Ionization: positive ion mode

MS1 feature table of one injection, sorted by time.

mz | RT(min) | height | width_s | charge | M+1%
593.609 | 4.17 | 1.1e1 | 4 | - | -
581.154 | 4.18 | 1.6e1 | 6 | - | -
612.174 | 4.19 | 2.0e1 | 5 | - | -
156.972 | 4.19 | 1.4e1 | 5 | - | -
117.935 | 4.19 | 9.1e0 | 7 | - | -
112.019 | 4.21 | 1.6e1 | 19 | - | -
100.511 | 4.21 | 1.0e1 | 4 | - | -
593.156 | 4.22 | 1.9e1 | 3 | - | -
130.007 | 4.23 | 9.1e0 | 3 | - | -
258.891 | 4.24 | 9.1e0 | 6 | - | -
610.276 | 4.25 | 2.9e1 | 9 | - | -
111.021 | 4.25 | 4.1e1 | 19 | - | -
111.985 | 4.25 | 1.9e1 | 17 | - | -
115.967 | 4.26 | 1.6e1 | 4 | - | -
634.131 | 4.27 | 1.5e1 | 3 | - | -
449.118 | 4.28 | 4.4e1 | 6 | - | -
1245.263 | 4.28 | 3.4e1 | 3 | - | -
619.136 | 4.28 | 2.7e1 | 3 | - | -
325.049 | 4.28 | 1.9e1 | 4 | - | -
1836.417 | 4.28 | 1.5e1 | 4 | - | -
594.165 | 4.30 | 3.0e1 | 4 | - | -
158.007 | 4.30 | 2.1e1 | 6 | - | -
114.974 | 4.30 | 1.1e1 | 8 | - | -
593.157 | 4.34 | 2.3e1 | 6 | - | -
102.016 | 4.34 | 1.3e1 | 2 | - | -
130.016 | 4.34 | 9.1e0 | 9 | - | -
145.935 | 4.35 | 1.3e1 | 4 | - | -
158.005 | 4.36 | 2.4e1 | 4 | - | -
169.983 | 4.36 | 9.3e0 | 3 | - | -
197.086 | 4.39 | 3.1e1 | 3 | - | -
147.049 | 4.39 | 2.7e1 | 3 | - | -
593.165 | 4.39 | 2.6e1 | 5 | - | -
760.841 | 4.39 | 1.9e1 | 4 | - | -
717.654 | 4.40 | 1.2e1 | 3 | - | -
825.155 | 4.40 | 1.1e1 | 3 | - | -
840.127 | 4.41 | 3.8e1 | 3 | - | -
1434.319 | 4.41 | 2.0e1 | 3 | - | -
799.673 | 4.41 | 1.0e1 | 4 | - | -
1464.293 | 4.41 | 4.1e1 | 3 | - | -
663.137 | 4.41 | 2.1e1 | 5 | - | -
